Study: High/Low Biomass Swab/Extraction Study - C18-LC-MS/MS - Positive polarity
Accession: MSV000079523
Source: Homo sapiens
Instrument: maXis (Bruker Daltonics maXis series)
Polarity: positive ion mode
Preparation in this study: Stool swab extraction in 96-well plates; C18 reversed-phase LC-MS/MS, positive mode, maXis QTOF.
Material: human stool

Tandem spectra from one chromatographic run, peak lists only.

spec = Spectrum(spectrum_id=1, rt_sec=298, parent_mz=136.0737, data={81.9667: 23.4, 94.0651: 27.3, 113.9625: 18.6, 115.1520: 20.8, 124.0513: 29.4, 126.0354: 33.3, 136.0715: 100.0})

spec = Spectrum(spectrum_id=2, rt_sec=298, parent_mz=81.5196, data={79.0174: 100.0})

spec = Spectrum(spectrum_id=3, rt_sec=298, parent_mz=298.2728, data={105.0288: 71.1, 125.0956: 68.0, 151.0205: 69.1, 197.1644: 82.5, 219.0729: 63.9, 232.9338: 73.2, 257.1077: 67.0, 279.2255: 100.0, 280.2519: 97.9, 281.1631: 88.7})

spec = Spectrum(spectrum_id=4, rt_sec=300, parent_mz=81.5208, data={79.0172: 100.0})

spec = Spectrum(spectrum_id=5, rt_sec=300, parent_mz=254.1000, data={87.0471: 58.6, 105.0667: 50.4, 172.0981: 100.0, 194.0861: 48.1, 204.0294: 45.9, 209.0496: 48.1, 226.0907: 52.6, 235.1451: 46.6, 242.1476: 65.4, 254.0983: 88.7})

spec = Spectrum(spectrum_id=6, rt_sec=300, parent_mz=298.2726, data={116.0263: 48.6, 199.1010: 48.6, 220.0156: 44.4, 241.2358: 54.2, 252.1301: 50.0, 257.2506: 43.8, 279.2299: 100.0, 280.2616: 70.8, 287.1622: 47.9, 298.2752: 54.9})

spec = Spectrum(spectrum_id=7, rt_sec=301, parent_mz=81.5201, data={79.0168: 100.0})

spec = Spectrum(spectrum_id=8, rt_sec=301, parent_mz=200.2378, data={115.9806: 28.2, 123.0446: 25.8, 153.0897: 26.8, 157.9642: 25.8, 158.0567: 26.8, 158.9678: 27.2, 159.0932: 23.5, 170.0747: 24.4, 188.1031: 33.8, 200.2372: 100.0})

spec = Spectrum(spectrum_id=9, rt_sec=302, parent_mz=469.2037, data={149.1014: 47.4, 185.1318: 45.3, 211.0898: 58.4, 261.1067: 69.3, 349.1561: 100.0, 350.1524: 56.2, 409.1056: 49.6, 432.0466: 46.0, 452.2460: 71.5, 469.2018: 94.9})

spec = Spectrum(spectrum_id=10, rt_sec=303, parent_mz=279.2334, data={107.0866: 81.9, 147.0811: 85.5, 164.9822: 80.7, 165.1278: 100.0, 226.9975: 75.9, 245.0740: 83.2, 259.1873: 80.7, 260.0266: 79.5, 262.1920: 74.7, 269.1527: 73.5})

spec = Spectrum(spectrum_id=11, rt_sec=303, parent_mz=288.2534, data={99.0842: 57.4, 127.0755: 58.3, 185.0290: 53.9, 191.0513: 59.1, 197.0138: 53.1, 227.0874: 55.7, 232.1002: 54.8, 242.1261: 100.0, 268.1472: 60.9, 278.1144: 70.5})

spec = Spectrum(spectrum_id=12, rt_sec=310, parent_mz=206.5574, data={105.0335: 100.0, 109.1041: 32.0, 127.1137: 30.1, 133.9895: 24.8, 141.1267: 19.6, 160.9885: 32.0, 171.0824: 34.6, 182.9875: 20.9, 204.1005: 29.4, 204.9735: 30.1})

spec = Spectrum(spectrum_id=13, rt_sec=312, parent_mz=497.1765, data={151.1575: 12.7, 169.0807: 9.7, 227.1384: 15.1, 230.2503: 11.0, 261.1169: 23.2, 318.6541: 10.2, 340.1283: 10.8, 381.0930: 15.6, 495.2700: 12.9, 497.1801: 100.0})

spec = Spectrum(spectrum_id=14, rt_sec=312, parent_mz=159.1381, data={89.0621: 44.4, 97.9712: 40.2, 105.0330: 41.9, 108.0786: 31.6, 130.9666: 47.0, 137.9865: 35.0, 139.0137: 43.6, 149.1039: 41.9, 149.8428: 15.4, 159.1398: 100.0})

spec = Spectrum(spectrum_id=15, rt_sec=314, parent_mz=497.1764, data={233.0787: 15.9, 261.1106: 8.5, 277.0714: 10.2, 291.1971: 9.1, 381.0937: 14.3, 382.1104: 8.3, 382.1395: 8.0, 383.0923: 7.5, 476.6974: 9.4, 497.1779: 100.0})

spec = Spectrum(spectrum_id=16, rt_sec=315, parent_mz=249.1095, data={79.0642: 8.3, 81.0691: 12.3, 95.0473: 7.9, 113.0940: 7.5, 135.0040: 8.8, 163.0750: 6.8, 208.0734: 7.9, 227.9991: 7.9, 230.1175: 8.7, 249.1117: 100.0})

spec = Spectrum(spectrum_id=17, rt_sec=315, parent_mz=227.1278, data={83.0845: 100.0, 84.0881: 71.4, 97.9967: 71.4, 101.9526: 68.4, 138.1032: 78.6, 151.0743: 68.4, 155.1068: 84.7, 167.1009: 70.5, 209.1503: 82.7, 209.1790: 74.5})

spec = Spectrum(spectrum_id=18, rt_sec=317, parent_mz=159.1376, data={89.0582: 35.0, 98.9714: 35.0, 103.0771: 39.3, 104.0937: 42.9, 115.9771: 36.2, 136.0015: 36.8, 141.0865: 40.5, 147.0305: 37.4, 148.0593: 36.8, 159.1348: 100.0})

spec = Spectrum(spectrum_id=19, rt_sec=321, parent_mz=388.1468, data={125.0977: 28.4, 148.9865: 27.2, 171.0996: 51.6, 173.0856: 29.6, 239.1350: 31.2, 257.1399: 53.6, 275.1496: 68.0, 347.1246: 40.0, 365.1303: 100.0, 383.1399: 56.4})

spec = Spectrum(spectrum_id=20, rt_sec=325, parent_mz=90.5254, data={79.0184: 100.0, 79.0360: 18.4, 88.0244: 99.4})

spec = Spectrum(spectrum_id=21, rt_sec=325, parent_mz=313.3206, data={105.0339: 12.9, 149.0598: 100.0, 149.1001: 9.3, 259.2230: 8.7, 268.2639: 43.0, 269.2639: 8.5, 277.2154: 11.7, 279.2408: 12.8, 295.2266: 14.9, 313.3177: 54.1})

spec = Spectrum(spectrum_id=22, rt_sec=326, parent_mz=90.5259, data={79.0164: 51.8, 81.5209: 60.7, 88.0237: 100.0, 88.1862: 52.7, 88.5188: 93.8, 90.5236: 50.9})

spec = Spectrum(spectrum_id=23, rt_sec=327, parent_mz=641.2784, data={83.0521: 27.1, 143.1129: 26.4, 170.1034: 30.5, 199.1492: 42.0, 366.1410: 34.9, 401.1974: 54.6, 582.2654: 26.0, 596.9206: 34.9, 639.3685: 27.1, 641.2796: 100.0})

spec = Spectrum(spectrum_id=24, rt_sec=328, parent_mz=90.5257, data={79.0174: 100.0, 88.0217: 88.3, 90.5260: 42.2})

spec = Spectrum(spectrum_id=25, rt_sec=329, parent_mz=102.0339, data={75.0109: 17.6, 79.0176: 43.1, 88.0232: 100.0, 91.0224: 18.2, 93.9863: 10.1, 97.0295: 15.6})

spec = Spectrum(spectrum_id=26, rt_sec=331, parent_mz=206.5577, data={105.0336: 100.0, 106.0386: 12.6, 160.9901: 28.7, 173.0650: 6.4, 179.0015: 17.8, 180.0055: 5.1, 186.0435: 10.5, 195.0490: 64.3, 197.0123: 27.2, 204.0557: 14.2})

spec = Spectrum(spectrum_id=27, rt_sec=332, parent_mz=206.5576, data={105.0335: 100.0, 122.0873: 5.8, 160.9919: 33.5, 161.9917: 8.7, 179.0015: 50.1, 186.0422: 9.1, 195.0486: 88.7, 197.0122: 15.6, 198.1374: 6.0, 204.0527: 25.7})

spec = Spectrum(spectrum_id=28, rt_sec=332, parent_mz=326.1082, data={105.0331: 28.4, 106.0334: 8.5, 149.0599: 100.0, 150.0616: 13.5, 207.0479: 12.0, 240.1134: 6.7, 268.2632: 7.2, 269.0870: 7.4, 303.0749: 7.0, 326.1059: 79.6})

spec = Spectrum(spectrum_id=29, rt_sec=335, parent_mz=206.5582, data={105.0339: 100.0, 105.1025: 5.3, 106.0396: 5.4, 160.9907: 29.0, 179.0017: 22.5, 195.0499: 34.8, 196.0500: 5.0, 197.0110: 14.4, 198.0167: 6.5, 204.0545: 7.4})

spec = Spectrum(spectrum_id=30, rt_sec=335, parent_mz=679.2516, data={337.1054: 46.5, 338.1087: 9.4, 363.2225: 2.5, 365.1370: 100.0, 366.1404: 20.7, 367.1419: 4.4, 371.0866: 3.0, 418.2292: 2.1, 545.2558: 2.2, 619.2299: 8.0})

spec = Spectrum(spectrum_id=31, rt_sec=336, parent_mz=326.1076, data={105.0335: 38.0, 149.0598: 100.0, 150.0639: 17.4, 155.8301: 7.3, 189.0357: 6.3, 207.0453: 10.4, 285.2790: 11.3, 311.0751: 12.8, 315.1681: 6.2, 326.1081: 72.8})

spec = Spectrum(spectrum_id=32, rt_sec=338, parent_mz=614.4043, data={211.2069: 11.1, 217.0881: 9.4, 282.2787: 100.0, 283.2830: 32.9, 300.2898: 95.4, 300.3729: 9.2, 301.2951: 12.5, 337.1022: 7.7, 373.2257: 7.8, 449.2615: 10.4})

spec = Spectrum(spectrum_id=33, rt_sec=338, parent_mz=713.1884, data={160.9910: 14.6, 247.0230: 11.3, 249.0439: 18.2, 310.1510: 11.3, 337.1038: 18.3, 371.0825: 21.5, 399.0722: 100.0, 400.0836: 14.7, 401.0746: 13.0, 417.0835: 30.3})

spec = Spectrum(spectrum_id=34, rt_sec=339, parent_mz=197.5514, data={97.0602: 18.5, 105.0325: 100.0, 106.0340: 17.5, 138.0752: 23.4, 157.9468: 16.9, 163.0167: 20.1, 170.0878: 17.9, 173.9837: 16.9, 179.0031: 26.6, 195.0513: 24.0})

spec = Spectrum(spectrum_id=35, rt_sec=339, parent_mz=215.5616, data={105.0350: 100.0, 126.9837: 48.1, 157.0809: 59.3, 163.9471: 51.9, 164.1839: 50.9, 173.1089: 60.2, 173.1544: 49.1, 194.1155: 62.9, 201.0388: 62.1, 204.0494: 49.1})

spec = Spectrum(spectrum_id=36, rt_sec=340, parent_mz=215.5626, data={100.9975: 77.9, 106.0360: 63.9, 169.1275: 100.0, 181.1662: 62.8, 193.0770: 79.0, 193.1018: 63.9, 195.0462: 73.2, 197.1482: 63.9, 203.0428: 82.6, 204.1095: 62.8})

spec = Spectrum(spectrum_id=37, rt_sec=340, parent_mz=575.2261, data={192.1085: 10.3, 251.1468: 9.9, 261.1087: 57.4, 262.1126: 20.3, 337.1063: 100.0, 338.1080: 22.2, 342.3693: 10.2, 353.2093: 12.1, 365.1346: 12.2, 531.1282: 11.5})

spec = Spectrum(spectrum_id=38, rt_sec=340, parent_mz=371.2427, data={99.1220: 35.7, 149.0596: 100.0, 214.0965: 35.7, 219.0411: 39.0, 254.2507: 55.5, 255.2330: 52.2, 258.2838: 33.5, 268.2616: 78.6, 313.1457: 53.9, 371.2437: 80.2})

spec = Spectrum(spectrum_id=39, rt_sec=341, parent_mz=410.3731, data={164.0747: 52.5, 201.1548: 35.4, 278.2510: 50.8, 305.1129: 37.0, 333.3322: 48.1, 367.3731: 46.4, 371.1743: 46.4, 376.3219: 81.2, 377.3249: 45.3, 410.3722: 100.0})

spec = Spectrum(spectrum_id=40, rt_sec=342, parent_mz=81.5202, data={79.0181: 100.0})

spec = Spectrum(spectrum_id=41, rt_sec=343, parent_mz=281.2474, data={83.0539: 67.8, 95.0865: 80.0, 96.0871: 67.8, 107.0825: 71.1, 133.1048: 75.5, 135.1177: 67.8, 155.1399: 100.0, 156.1503: 78.9, 204.1885: 70.0, 263.2347: 100.0})

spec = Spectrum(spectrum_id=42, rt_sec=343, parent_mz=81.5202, data={75.5144: 54.7, 78.0193: 20.8, 79.0145: 100.0})

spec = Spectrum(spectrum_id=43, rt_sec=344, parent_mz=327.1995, data={117.0675: 29.0, 133.0866: 38.7, 139.1474: 30.1, 167.0369: 29.6, 175.1318: 46.8, 237.2244: 34.9, 291.1880: 31.2, 312.2488: 34.4, 322.2311: 29.6, 327.2007: 100.0})

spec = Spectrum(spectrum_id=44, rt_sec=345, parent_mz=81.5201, data={79.0183: 100.0, 79.5157: 36.3})

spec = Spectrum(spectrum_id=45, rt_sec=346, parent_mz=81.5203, data={79.0171: 100.0, 79.4058: 8.5})

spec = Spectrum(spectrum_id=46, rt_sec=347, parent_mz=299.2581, data={95.0842: 62.5, 97.1024: 48.3, 111.1140: 36.9, 165.1330: 45.5, 179.1431: 37.5, 253.2538: 37.5, 281.2390: 47.2, 282.2541: 48.3, 283.1736: 71.6, 299.2621: 100.0})

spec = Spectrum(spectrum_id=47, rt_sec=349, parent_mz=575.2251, data={163.0853: 48.6, 194.9765: 37.6, 232.1397: 45.7, 259.2835: 37.6, 261.1111: 100.0, 313.2895: 58.9, 337.1087: 57.2, 365.1309: 93.1, 379.1994: 42.8, 489.2242: 50.9})

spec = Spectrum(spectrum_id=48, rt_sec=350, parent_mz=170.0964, data={93.0574: 17.2, 113.0707: 15.1, 125.0553: 14.4, 135.0802: 15.4, 152.1049: 18.6, 153.1389: 14.4, 160.0702: 25.6, 166.0053: 22.8, 168.0970: 19.7, 170.0966: 100.0})

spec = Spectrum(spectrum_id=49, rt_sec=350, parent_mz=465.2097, data={236.9904: 55.1, 268.9929: 47.6, 365.1397: 55.7, 383.1605: 48.7, 401.1669: 42.7, 419.1776: 100.0, 424.1776: 48.1, 425.1769: 41.1, 442.1961: 100.0, 463.3129: 55.1})

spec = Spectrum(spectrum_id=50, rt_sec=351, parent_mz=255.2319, data={99.0823: 42.3, 137.1028: 45.5, 163.0734: 70.5, 168.1487: 43.6, 172.0964: 97.4, 202.8556: 44.9, 219.2178: 94.9, 237.2234: 100.0, 237.2476: 48.1, 255.2279: 65.4})

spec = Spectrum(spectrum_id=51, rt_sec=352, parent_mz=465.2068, data={197.1367: 36.1, 257.1399: 30.6, 365.1438: 62.1, 383.1580: 81.5, 401.1660: 88.9, 409.3029: 48.6, 413.3028: 34.3, 419.1759: 100.0, 425.1866: 40.3, 442.1974: 39.4})

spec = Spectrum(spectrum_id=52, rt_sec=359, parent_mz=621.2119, data={157.1038: 9.9, 167.1035: 9.3, 178.9994: 9.1, 267.9374: 12.5, 296.1496: 10.4, 323.8317: 12.2, 337.1044: 100.0, 338.1090: 32.9, 406.1672: 13.1, 531.6219: 10.1})

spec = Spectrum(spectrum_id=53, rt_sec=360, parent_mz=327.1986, data={115.0091: 61.6, 128.1085: 62.6, 269.2146: 64.6, 277.2264: 68.7, 298.1544: 72.7, 299.1921: 66.7, 305.1573: 61.6, 312.2273: 64.6, 325.3181: 100.0, 327.2015: 64.6})

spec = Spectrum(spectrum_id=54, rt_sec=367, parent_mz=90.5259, data={77.9984: 31.0, 79.0154: 35.8, 79.1068: 38.5, 88.0090: 22.5, 88.0225: 100.0})

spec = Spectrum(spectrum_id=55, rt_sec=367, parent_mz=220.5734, data={105.0339: 100.0, 109.1001: 34.9, 117.0052: 36.4, 138.9224: 36.9, 160.9896: 76.4, 179.0006: 35.4, 197.0111: 45.6, 209.0680: 97.4, 215.0246: 47.2, 218.0668: 53.9})

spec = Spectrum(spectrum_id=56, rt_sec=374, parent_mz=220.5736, data={105.0342: 100.0, 106.0359: 11.4, 160.9939: 29.6, 163.0749: 30.0, 179.0011: 54.2, 191.0167: 12.1, 197.0141: 33.9, 200.0626: 8.4, 209.0654: 64.1, 215.0216: 11.0})

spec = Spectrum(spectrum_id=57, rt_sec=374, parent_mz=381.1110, data={107.0827: 15.9, 199.0454: 15.3, 202.1740: 19.0, 226.1810: 19.0, 295.1760: 16.3, 335.1677: 21.4, 345.2854: 16.9, 355.2049: 15.9, 376.2594: 20.3, 381.1105: 100.0})

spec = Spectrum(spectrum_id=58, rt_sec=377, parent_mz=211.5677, data={105.0342: 100.0, 149.0598: 24.4, 160.9910: 28.1, 163.0780: 22.7, 169.0885: 21.0, 179.0022: 33.3, 197.0103: 45.4, 199.0704: 21.6, 209.0634: 57.8, 209.1677: 18.7})

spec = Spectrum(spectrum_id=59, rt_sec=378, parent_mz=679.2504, data={337.1048: 44.3, 337.2132: 7.6, 338.1060: 9.0, 355.2219: 6.1, 362.1402: 5.0, 365.1364: 100.0, 366.1412: 13.9, 367.1456: 10.0, 505.7797: 5.6, 509.2763: 4.9})

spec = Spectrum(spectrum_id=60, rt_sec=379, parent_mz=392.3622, data={105.0341: 23.9, 239.1439: 24.3, 284.2087: 23.2, 349.3535: 34.1, 362.1298: 51.5, 363.1333: 37.3, 375.3217: 31.5, 375.3503: 24.3, 375.3918: 23.5, 392.3646: 100.0})

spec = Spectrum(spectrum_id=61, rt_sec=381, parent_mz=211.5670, data={94.0691: 12.1, 105.0326: 100.0, 111.0923: 13.6, 160.9920: 16.7, 179.0019: 17.8, 184.0083: 12.5, 192.0641: 11.9, 197.0105: 20.5, 201.0746: 14.6, 209.0622: 38.8})

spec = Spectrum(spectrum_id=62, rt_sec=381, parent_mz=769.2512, data={319.0448: 9.0, 366.1363: 12.7, 427.1079: 100.0, 428.1114: 26.6, 429.1110: 15.1, 431.0887: 10.0, 445.1121: 21.7, 446.1137: 9.3, 767.3642: 8.8, 767.4273: 11.8})

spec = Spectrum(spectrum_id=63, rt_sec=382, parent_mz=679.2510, data={262.1407: 2.4, 289.2315: 2.4, 319.1928: 4.0, 337.1050: 28.1, 337.2048: 7.0, 338.1062: 7.3, 365.1375: 100.0, 366.1398: 27.0, 367.1388: 7.3, 600.4706: 2.3})

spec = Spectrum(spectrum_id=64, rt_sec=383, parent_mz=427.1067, data={105.0310: 19.7, 177.1185: 15.2, 178.9969: 18.2, 286.1459: 16.9, 308.2940: 15.4, 309.2804: 100.0, 310.2869: 24.6, 322.3121: 18.4, 399.1215: 17.3, 427.1075: 38.8})

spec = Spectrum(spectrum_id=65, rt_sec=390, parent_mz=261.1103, data={99.0802: 7.7, 105.0696: 8.8, 147.0835: 8.1, 159.0831: 9.4, 176.0695: 12.7, 184.1018: 31.9, 207.1309: 7.7, 229.2827: 10.5, 231.0503: 7.9, 261.1128: 100.0})

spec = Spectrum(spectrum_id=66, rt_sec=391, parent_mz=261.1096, data={79.9327: 95.9, 173.0930: 59.8, 179.1029: 100.0, 183.1432: 91.7, 184.0970: 86.1, 185.0477: 75.0, 192.1767: 75.0, 207.0277: 70.9, 216.0726: 70.9, 227.0632: 75.0})

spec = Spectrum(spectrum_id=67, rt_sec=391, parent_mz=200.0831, data={95.0821: 57.1, 115.9791: 69.8, 131.0376: 100.0, 177.0759: 74.6, 177.9792: 69.8, 181.0800: 73.0, 183.1298: 74.6, 186.1040: 73.0, 190.1316: 90.5, 197.0331: 58.7})

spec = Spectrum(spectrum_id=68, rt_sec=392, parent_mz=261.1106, data={101.0552: 89.1, 136.0757: 92.2, 185.1048: 100.0, 188.1386: 81.3, 201.1374: 75.0, 217.0560: 89.1, 225.0874: 78.2, 243.2349: 78.2, 245.2203: 79.7, 256.0569: 76.6})

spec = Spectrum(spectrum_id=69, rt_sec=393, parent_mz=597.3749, data={185.0101: 12.3, 301.1402: 26.1, 319.2242: 100.0, 320.2271: 37.0, 365.1339: 34.2, 366.1420: 19.8, 369.1273: 11.4, 394.2552: 11.7, 595.3836: 27.7, 597.3826: 13.8})

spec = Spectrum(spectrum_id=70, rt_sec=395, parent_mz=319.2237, data={97.1033: 11.5, 129.1007: 12.1, 185.1318: 11.5, 248.1400: 13.6, 275.1813: 11.3, 283.2550: 10.7, 287.1927: 10.7, 299.2061: 10.5, 309.6682: 12.5, 319.2250: 100.0})

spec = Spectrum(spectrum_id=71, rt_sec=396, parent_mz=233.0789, data={86.0954: 28.6, 87.0398: 30.5, 105.0339: 26.1, 106.0358: 27.1, 109.1062: 31.5, 124.9930: 26.6, 172.0970: 34.0, 209.0626: 52.7, 215.0213: 26.1, 233.0829: 100.0})

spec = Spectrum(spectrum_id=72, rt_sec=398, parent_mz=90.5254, data={76.5128: 43.3, 79.0146: 80.7, 84.7860: 17.3, 87.5022: 35.3, 88.0231: 100.0, 88.5281: 42.7, 90.5247: 89.4})

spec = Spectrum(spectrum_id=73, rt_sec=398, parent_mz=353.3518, data={95.0163: 21.9, 97.0269: 19.0, 144.0706: 18.4, 165.1151: 20.0, 227.1282: 19.4, 331.2955: 100.0, 335.2507: 18.4, 351.2187: 31.6, 351.3474: 22.6, 353.3513: 65.2})

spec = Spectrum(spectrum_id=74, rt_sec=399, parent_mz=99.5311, data={88.0238: 100.0, 90.5259: 29.9})

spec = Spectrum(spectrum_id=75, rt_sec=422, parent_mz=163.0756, data={105.0355: 22.0, 145.9618: 18.5, 163.0776: 100.0})

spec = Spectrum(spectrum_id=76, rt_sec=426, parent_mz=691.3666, data={133.0841: 7.5, 184.0718: 5.3, 221.1524: 6.1, 337.1079: 11.8, 523.3476: 5.6, 571.4204: 21.0, 597.3620: 6.5, 689.4113: 7.0, 689.4626: 5.8, 691.3647: 100.0})

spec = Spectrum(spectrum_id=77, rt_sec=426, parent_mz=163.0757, data={81.0691: 18.6, 84.9618: 19.5, 105.0342: 35.9, 109.0729: 15.3, 116.0713: 13.8, 121.0786: 17.4, 123.0864: 12.3, 153.1806: 10.5, 163.0787: 100.0})

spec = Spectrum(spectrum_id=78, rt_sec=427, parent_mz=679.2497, data={231.2106: 5.8, 337.1041: 54.6, 338.1125: 20.2, 347.2418: 5.7, 365.1364: 100.0, 366.1396: 29.5, 436.2182: 5.6, 676.3651: 8.3, 677.4791: 15.5, 677.6775: 6.6})

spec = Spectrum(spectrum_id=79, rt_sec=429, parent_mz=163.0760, data={97.9968: 33.8, 105.0337: 100.0, 139.9883: 36.4, 140.1624: 3.3, 163.0777: 76.2})

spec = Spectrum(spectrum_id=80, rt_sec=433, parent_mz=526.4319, data={133.1073: 52.1, 193.1237: 46.3, 327.2023: 45.8, 338.0977: 47.9, 481.2498: 50.0, 509.4111: 73.7, 515.3484: 45.2, 523.8575: 100.0, 524.3670: 83.6, 526.4328: 92.6})

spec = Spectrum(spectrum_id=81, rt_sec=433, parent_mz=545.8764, data={133.0861: 57.4, 177.1156: 100.0, 188.1006: 50.0, 228.1375: 50.7, 337.1047: 87.2, 377.2200: 50.7, 524.3315: 54.7, 534.8869: 66.9, 537.3535: 55.4, 545.8718: 69.6})

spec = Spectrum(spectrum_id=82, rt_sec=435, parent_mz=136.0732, data={118.0289: 4.5, 136.0751: 100.0})

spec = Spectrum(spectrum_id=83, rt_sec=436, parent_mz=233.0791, data={87.0428: 43.8, 105.0370: 21.7, 125.9909: 26.2, 129.0916: 25.0, 137.0655: 22.1, 172.0985: 31.7, 173.1003: 28.3, 175.0448: 31.2, 190.1172: 28.3, 233.0769: 100.0})

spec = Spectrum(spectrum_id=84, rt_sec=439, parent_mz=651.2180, data={177.1290: 6.6, 187.1118: 8.0, 290.2058: 7.2, 320.1961: 7.2, 337.1041: 100.0, 338.1065: 29.5, 365.1417: 6.4, 608.4733: 7.0, 648.3520: 12.0, 649.4142: 8.1})

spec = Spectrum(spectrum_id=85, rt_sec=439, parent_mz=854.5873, data={151.1451: 14.5, 183.1004: 12.1, 211.0956: 12.3, 252.1523: 12.1, 337.1718: 11.8, 466.2890: 13.1, 488.3403: 11.0, 501.3632: 13.5, 850.6312: 15.2, 854.5870: 100.0})

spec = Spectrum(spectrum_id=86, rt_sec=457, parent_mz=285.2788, data={89.0565: 35.6, 95.0862: 36.1, 111.0860: 27.4, 112.0836: 28.8, 125.0999: 30.1, 159.1485: 35.6, 168.1462: 27.4, 239.1439: 30.6, 265.2498: 32.0, 285.2828: 100.0})

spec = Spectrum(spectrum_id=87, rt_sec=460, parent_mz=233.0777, data={87.0438: 21.9, 105.0339: 18.2, 107.9649: 16.6, 112.9904: 18.2, 154.9848: 14.4, 158.0842: 14.7, 172.0990: 74.0, 172.2128: 13.2, 214.1280: 11.9, 233.0786: 100.0})

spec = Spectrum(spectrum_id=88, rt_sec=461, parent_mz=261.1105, data={102.0589: 20.3, 145.0746: 19.3, 152.1121: 17.6, 167.0392: 16.6, 191.1145: 21.4, 199.1235: 16.2, 200.1235: 20.3, 214.1162: 19.7, 243.2285: 16.2, 261.1100: 100.0})

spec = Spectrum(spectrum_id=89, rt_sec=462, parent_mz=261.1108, data={108.0599: 8.6, 168.0738: 7.4, 185.0209: 11.9, 187.1091: 7.4, 205.0986: 6.5, 207.1338: 6.9, 216.8304: 9.7, 237.2963: 4.2, 237.9767: 4.9, 261.1111: 100.0})

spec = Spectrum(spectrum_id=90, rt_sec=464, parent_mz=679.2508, data={337.1049: 40.7, 337.1497: 11.8, 338.1132: 11.8, 365.1377: 100.0, 366.1404: 30.2, 437.2322: 8.2, 663.4579: 9.5, 675.4664: 7.0, 676.4495: 7.7, 677.4495: 13.2})

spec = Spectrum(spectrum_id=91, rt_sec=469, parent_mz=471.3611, data={83.0884: 4.0, 95.0842: 7.0, 97.1111: 4.1, 157.0843: 5.3, 163.0751: 5.4, 188.1141: 3.9, 240.0917: 4.7, 425.3377: 4.9, 469.3540: 16.4, 471.3652: 100.0})

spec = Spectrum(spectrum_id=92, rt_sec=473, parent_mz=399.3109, data={85.1012: 33.9, 109.1042: 29.9, 115.0797: 28.3, 125.0589: 39.0, 143.0714: 55.5, 183.0064: 28.3, 203.1814: 32.3, 379.2770: 27.6, 397.3524: 30.7, 399.3054: 100.0})

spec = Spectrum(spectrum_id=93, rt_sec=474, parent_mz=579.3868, data={85.0756: 10.1, 114.0922: 8.5, 173.1039: 8.4, 265.1398: 12.8, 337.1057: 21.7, 365.1388: 11.5, 545.3384: 10.0, 545.4594: 10.0, 577.4014: 11.9, 579.3882: 100.0})

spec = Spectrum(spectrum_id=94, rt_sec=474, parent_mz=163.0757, data={95.9879: 4.8, 105.0338: 100.0, 106.0359: 49.0, 136.0898: 19.2, 136.1106: 16.3, 146.0800: 55.8, 163.0779: 94.2})

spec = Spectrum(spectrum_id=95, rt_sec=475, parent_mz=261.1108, data={101.0593: 5.5, 175.1213: 7.2, 202.1286: 9.0, 203.1078: 9.9, 204.1263: 6.9, 207.1313: 6.4, 247.2079: 6.1, 254.1012: 6.7, 259.1589: 7.5, 261.1117: 100.0})

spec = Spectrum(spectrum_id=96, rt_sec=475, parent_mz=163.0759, data={105.0366: 100.0, 106.0380: 43.2})

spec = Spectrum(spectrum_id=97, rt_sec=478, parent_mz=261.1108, data={85.0994: 11.8, 122.1028: 14.9, 172.0981: 13.3, 175.0160: 10.9, 184.1027: 14.9, 186.1152: 14.7, 201.0699: 13.7, 228.0713: 10.2, 246.9858: 13.7, 261.1121: 100.0})

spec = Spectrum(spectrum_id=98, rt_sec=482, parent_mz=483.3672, data={101.0652: 46.7, 201.1093: 28.3, 239.1622: 24.6, 264.0142: 27.5, 274.2652: 25.0, 417.2530: 25.4, 441.0903: 25.4, 446.3578: 27.1, 481.3408: 43.8, 483.3673: 100.0})

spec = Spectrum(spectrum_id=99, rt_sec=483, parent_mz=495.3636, data={82.9470: 18.2, 99.0466: 20.6, 121.1027: 16.4, 123.0446: 18.5, 163.1436: 16.1, 177.1105: 17.2, 281.1432: 18.2, 337.1148: 26.2, 367.8640: 20.6, 495.3629: 100.0})

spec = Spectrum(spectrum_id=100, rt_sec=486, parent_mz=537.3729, data={152.0360: 19.5, 233.1856: 19.7, 265.1424: 15.0, 470.3678: 16.6, 494.3732: 16.1, 534.3661: 18.9, 534.4029: 19.2, 534.4811: 18.7, 535.3765: 33.7, 537.3724: 100.0})

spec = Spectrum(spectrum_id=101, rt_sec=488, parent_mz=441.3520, data={115.0688: 4.2, 172.0952: 4.1, 185.1532: 4.4, 191.1143: 3.3, 283.2135: 3.7, 423.3227: 4.7, 423.3540: 3.5, 425.3814: 3.7, 439.3157: 4.8, 441.3550: 100.0})

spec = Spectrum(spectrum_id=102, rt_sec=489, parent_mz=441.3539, data={129.0984: 4.4, 180.1503: 4.8, 191.1805: 4.8, 203.1840: 4.1, 253.2616: 4.7, 400.2937: 4.6, 423.3212: 4.5, 439.3453: 5.6, 439.3755: 4.4, 441.3542: 100.0})

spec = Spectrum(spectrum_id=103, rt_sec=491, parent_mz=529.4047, data={89.0697: 13.3, 107.0888: 15.6, 111.1196: 17.0, 151.1161: 13.9, 187.1475: 15.6, 232.1278: 16.1, 253.1450: 17.6, 287.1661: 14.8, 352.2954: 13.7, 529.4084: 100.0})

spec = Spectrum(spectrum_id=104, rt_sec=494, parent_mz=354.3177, data={99.0646: 24.0, 101.0420: 22.6, 114.0817: 33.2, 127.1408: 21.9, 131.0907: 22.6, 282.1080: 19.8, 331.3043: 89.0, 332.3010: 30.7, 338.1847: 20.8, 354.3168: 100.0})

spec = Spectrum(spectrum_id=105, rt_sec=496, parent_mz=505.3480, data={124.1277: 9.3, 133.1050: 9.0, 171.0773: 8.2, 172.1008: 11.2, 233.1162: 8.0, 379.3389: 8.3, 379.8037: 11.5, 394.3187: 9.2, 490.4609: 8.6, 505.3520: 100.0})

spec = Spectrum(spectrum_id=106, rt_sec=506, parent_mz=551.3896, data={144.0779: 18.2, 177.1151: 18.2, 199.1334: 25.1, 213.9101: 17.7, 326.2695: 18.0, 417.2437: 24.6, 543.3830: 51.4, 543.9418: 20.8, 549.3741: 33.7, 551.3859: 100.0})

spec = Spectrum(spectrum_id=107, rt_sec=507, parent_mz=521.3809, data={173.1510: 6.8, 209.1092: 6.3, 210.1221: 9.5, 239.1317: 6.8, 265.1366: 9.1, 293.2149: 6.7, 483.4065: 7.9, 519.3651: 18.0, 519.4193: 9.9, 521.3793: 100.0})

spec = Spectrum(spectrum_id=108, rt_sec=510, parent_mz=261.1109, data={132.0107: 8.9, 136.0432: 7.8, 143.1058: 10.5, 170.0385: 12.7, 186.0717: 7.3, 194.0613: 7.2, 203.0963: 7.5, 225.1412: 9.1, 239.7498: 8.2, 261.1132: 100.0})

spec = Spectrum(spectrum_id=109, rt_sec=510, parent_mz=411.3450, data={109.0647: 8.4, 147.1197: 6.7, 163.0700: 6.7, 181.0883: 5.7, 189.1599: 6.0, 196.1692: 6.4, 210.1781: 5.7, 245.2266: 6.5, 324.1896: 8.2, 411.3418: 100.0})

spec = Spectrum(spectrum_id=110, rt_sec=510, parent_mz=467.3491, data={153.0971: 43.4, 177.1142: 45.7, 199.1264: 58.1, 307.3181: 48.8, 330.1773: 53.5, 353.2771: 43.4, 450.3792: 43.4, 465.2274: 43.4, 465.3465: 100.0, 465.4771: 42.6})

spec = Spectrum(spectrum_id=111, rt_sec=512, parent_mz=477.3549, data={171.1448: 9.9, 244.0138: 9.5, 274.9670: 8.9, 308.1133: 9.6, 365.1364: 9.8, 366.1360: 10.5, 414.9291: 9.8, 427.2087: 9.5, 474.8415: 9.2, 477.3548: 100.0})

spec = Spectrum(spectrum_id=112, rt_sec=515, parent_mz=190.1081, data={87.0434: 88.3, 121.9687: 35.2, 130.0858: 96.1, 151.0745: 28.9, 190.1112: 100.0})

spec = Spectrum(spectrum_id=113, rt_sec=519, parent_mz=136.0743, data={117.9597: 22.2, 136.0752: 100.0})

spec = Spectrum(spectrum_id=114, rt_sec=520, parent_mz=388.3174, data={126.1024: 34.4, 154.8116: 29.6, 167.0320: 28.1, 177.1127: 29.1, 221.1199: 27.0, 223.1022: 31.7, 283.2659: 51.3, 342.3170: 29.1, 371.2440: 30.2, 388.3192: 100.0})

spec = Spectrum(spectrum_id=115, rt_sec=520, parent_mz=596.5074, data={97.1042: 9.3, 133.0840: 20.2, 254.0977: 14.3, 261.1306: 10.2, 279.1996: 10.5, 350.2044: 9.8, 365.1386: 100.0, 366.1324: 21.0, 579.4898: 29.6, 596.5140: 45.2})

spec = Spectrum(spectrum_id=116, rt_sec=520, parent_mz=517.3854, data={111.1194: 13.2, 261.1447: 55.9, 262.1494: 17.6, 263.1602: 19.2, 284.8288: 13.5, 314.1625: 10.1, 500.2261: 10.0, 514.3177: 13.2, 515.3459: 17.4, 517.3839: 100.0})

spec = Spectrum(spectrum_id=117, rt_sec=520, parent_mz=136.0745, data={94.0632: 82.2, 110.0990: 47.7, 120.0570: 42.1, 136.0755: 100.0})

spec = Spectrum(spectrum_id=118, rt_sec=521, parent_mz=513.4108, data={142.9407: 3.2, 161.0933: 2.8, 185.1158: 4.0, 186.1098: 2.7, 201.0248: 3.4, 209.1045: 2.6, 216.0877: 2.6, 425.6530: 2.8, 511.1984: 3.2, 513.4126: 100.0})
